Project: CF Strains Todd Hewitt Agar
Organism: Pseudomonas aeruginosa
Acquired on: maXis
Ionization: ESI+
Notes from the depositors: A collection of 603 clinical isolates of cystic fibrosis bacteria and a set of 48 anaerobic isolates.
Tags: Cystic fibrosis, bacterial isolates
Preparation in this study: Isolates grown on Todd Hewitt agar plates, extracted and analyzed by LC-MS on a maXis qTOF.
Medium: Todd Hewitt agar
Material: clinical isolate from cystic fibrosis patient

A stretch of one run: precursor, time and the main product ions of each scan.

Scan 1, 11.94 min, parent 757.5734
80.962, 80
88.112, 86
132.104, 147
147.103, 74
176.071, 73
186.118, 95
217.922, 79
226.946, 74
230.141, 73
244.158, 78
258.167, 74
314.197, 75
371.104, 95
417.250, 103
517.884, 75
643.465, 79
675.942, 81
757.576, 999

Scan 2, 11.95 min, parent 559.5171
156.992, 96
162.994, 87
164.001, 87
185.912, 126
199.175, 107
205.022, 98
226.950, 149
343.170, 98
352.954, 92
357.141, 158
358.149, 90
431.299, 89
457.296, 95
515.315, 131
516.318, 101
557.362, 95
557.470, 145
559.517, 999

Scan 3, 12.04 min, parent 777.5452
90.981, 186
99.079, 168
130.163, 177
185.120, 221
216.920, 165
242.934, 215
257.106, 165
267.083, 171
283.111, 168
335.212, 203
390.862, 168
476.958, 215
499.246, 180
515.310, 180
517.858, 203
775.537, 476
775.671, 404
777.546, 999

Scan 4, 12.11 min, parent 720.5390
104.992, 137
139.067, 130
157.098, 133
162.051, 131
177.116, 131
203.132, 118
233.223, 135
261.173, 116
324.141, 154
440.777, 120
497.286, 186
549.410, 120
567.366, 124
607.142, 130
608.412, 248
609.419, 190
718.479, 197
720.536, 999

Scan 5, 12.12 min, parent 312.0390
106.073, 428
106.951, 367
107.966, 999
114.142, 272
158.972, 306
175.033, 618
175.090, 571
176.066, 788
192.062, 340
196.072, 265
211.120, 448
233.148, 455
244.178, 272
254.286, 353
258.159, 272
268.256, 326
271.132, 272
271.968, 374

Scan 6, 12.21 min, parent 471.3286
82.950, 128
90.998, 119
96.921, 119
116.074, 136
124.054, 117
153.007, 143
204.089, 128
208.945, 125
227.195, 130
305.153, 128
311.292, 139
324.326, 134
343.212, 130
375.042, 141
469.331, 152
469.385, 209
469.559, 128
471.329, 999

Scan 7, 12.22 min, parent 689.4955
175.037, 99
177.116, 112
190.043, 112
216.956, 129
277.160, 109
327.167, 96
347.283, 99
347.980, 104
438.889, 109
465.240, 166
467.203, 96
485.204, 96
577.365, 290
579.391, 131
686.355, 109
686.435, 133
687.702, 104
689.493, 999

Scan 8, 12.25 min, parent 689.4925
90.980, 110
149.131, 103
190.917, 99
226.954, 99
242.280, 96
280.275, 98
361.922, 96
454.191, 99
465.251, 104
469.868, 131
549.472, 163
577.363, 335
578.370, 251
686.434, 336
687.321, 101
687.446, 344
687.793, 104
689.491, 999

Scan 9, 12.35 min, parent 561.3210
134.013, 234
134.997, 122
157.088, 131
160.037, 139
175.045, 129
196.999, 139
226.951, 144
267.277, 133
311.045, 144
327.342, 139
353.283, 161
368.914, 131
411.279, 124
470.803, 139
515.322, 167
559.375, 592
559.512, 924
561.319, 999

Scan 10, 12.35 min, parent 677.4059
146.988, 134
158.960, 176
163.102, 139
200.948, 154
215.968, 173
255.153, 139
292.282, 147
339.154, 183
378.235, 134
409.881, 132
475.885, 144
504.388, 171
560.995, 137
640.413, 186
673.664, 132
675.439, 342
675.536, 205
677.404, 999

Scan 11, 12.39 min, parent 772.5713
117.088, 203
158.968, 167
169.098, 206
222.156, 181
226.949, 237
259.128, 170
269.251, 170
321.215, 164
366.960, 186
367.249, 164
390.455, 214
392.274, 184
396.282, 156
407.857, 181
667.414, 159
729.906, 175
738.508, 181
772.569, 999

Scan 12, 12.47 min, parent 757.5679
70.050, 195
225.237, 184
241.144, 201
261.171, 275
286.952, 159
302.008, 175
319.206, 207
353.988, 159
356.078, 187
391.933, 161
467.219, 187
505.324, 170
515.447, 195
561.455, 173
565.087, 204
645.437, 229
755.467, 246
757.570, 999

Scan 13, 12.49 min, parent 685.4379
140.076, 376
198.127, 304
216.927, 309
226.953, 300
232.130, 352
238.838, 300
241.067, 652
243.947, 323
248.053, 290
311.935, 319
353.226, 295
353.959, 314
364.706, 361
577.371, 490
607.175, 314
608.395, 314
683.436, 404
685.439, 999

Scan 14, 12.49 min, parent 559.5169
121.101, 126
161.023, 112
207.025, 116
211.164, 126
226.133, 112
278.204, 116
283.260, 114
291.208, 128
317.217, 134
379.201, 122
457.285, 126
469.311, 128
486.932, 132
515.327, 116
516.306, 155
557.434, 216
557.491, 142
559.516, 999

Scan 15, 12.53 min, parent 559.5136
82.944, 136
89.064, 163
90.975, 203
139.002, 110
161.022, 134
172.028, 130
226.947, 128
242.847, 114
311.954, 112
372.988, 116
390.296, 142
427.226, 118
465.260, 108
474.991, 124
515.318, 228
516.317, 118
557.436, 114
559.515, 999

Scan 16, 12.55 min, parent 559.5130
87.048, 333
134.015, 283
135.003, 283
172.981, 287
213.100, 319
216.921, 260
218.916, 246
302.957, 265
303.189, 274
315.164, 265
345.162, 287
362.875, 296
507.347, 251
515.316, 534
533.053, 283
534.362, 283
557.433, 406
559.511, 999

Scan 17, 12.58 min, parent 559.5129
90.980, 109
105.070, 106
158.962, 104
176.063, 102
226.955, 177
231.088, 99
268.993, 112
357.140, 95
376.448, 112
394.964, 124
413.270, 107
509.128, 106
515.314, 191
521.406, 118
557.325, 95
557.439, 254
557.488, 97
559.514, 999

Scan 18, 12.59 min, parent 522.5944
98.919, 165
132.101, 208
175.034, 185
216.922, 196
217.103, 165
226.949, 167
244.287, 159
298.274, 159
319.151, 173
327.911, 176
331.083, 219
385.207, 185
386.975, 165
475.210, 182
475.461, 165
479.470, 193
519.312, 191
522.592, 999

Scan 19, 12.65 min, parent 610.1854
167.056, 346
239.096, 431
255.230, 171
266.999, 236
268.983, 176
281.051, 310
282.278, 200
285.014, 376
286.012, 150
299.060, 529
345.979, 171
355.071, 999
356.069, 470
357.068, 267
358.069, 150
374.084, 210
415.045, 306
416.030, 161

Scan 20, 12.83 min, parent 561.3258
162.052, 150
173.021, 168
226.952, 171
227.126, 166
282.270, 168
331.164, 143
359.745, 143
366.963, 155
385.782, 148
397.335, 158
405.312, 143
515.318, 168
523.007, 140
525.292, 148
558.438, 155
559.381, 841
559.515, 522
561.325, 999

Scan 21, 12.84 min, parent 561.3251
133.983, 136
134.020, 119
135.023, 124
176.063, 143
183.073, 129
184.882, 122
200.065, 134
249.105, 148
270.979, 255
283.263, 131
289.101, 136
329.112, 129
334.002, 145
345.175, 143
504.671, 184
559.379, 727
559.516, 408
561.322, 999

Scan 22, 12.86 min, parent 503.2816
109.025, 120
128.007, 137
158.963, 145
169.043, 107
176.073, 126
223.165, 124
243.192, 105
245.196, 114
344.256, 120
346.188, 105
374.277, 107
399.243, 148
417.651, 143
437.304, 133
457.275, 211
500.985, 133
501.337, 209
503.284, 999

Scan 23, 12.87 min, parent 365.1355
63.031, 780
162.053, 999
163.001, 684
174.980, 506
183.108, 438
227.057, 862
250.148, 643
275.857, 630
304.001, 739
328.164, 575
328.402, 561
330.090, 643
338.351, 725
352.400, 465
363.216, 561

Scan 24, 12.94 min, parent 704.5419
190.119, 488
190.161, 285
216.924, 238
226.952, 339
276.159, 242
286.144, 398
287.146, 363
304.154, 667
304.203, 320
318.322, 246
322.166, 999
323.168, 296
323.196, 277
350.159, 429
351.156, 258
462.288, 648
546.432, 246
702.530, 289

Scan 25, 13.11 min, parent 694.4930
106.972, 199
158.969, 210
216.923, 182
226.950, 196
309.275, 182
495.271, 359
497.277, 188
550.484, 255
551.330, 550
552.517, 210
578.062, 199
607.394, 999
607.450, 182
608.390, 370
611.448, 171
663.448, 642
664.456, 340
691.461, 438

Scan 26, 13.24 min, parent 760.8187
90.977, 175
101.074, 274
101.090, 221
158.964, 169
184.076, 188
216.922, 338
226.950, 999
228.953, 310
232.898, 255
243.945, 175
352.897, 559
362.917, 433
409.254, 181
420.883, 240
438.892, 172
624.854, 194
711.268, 184
758.041, 224
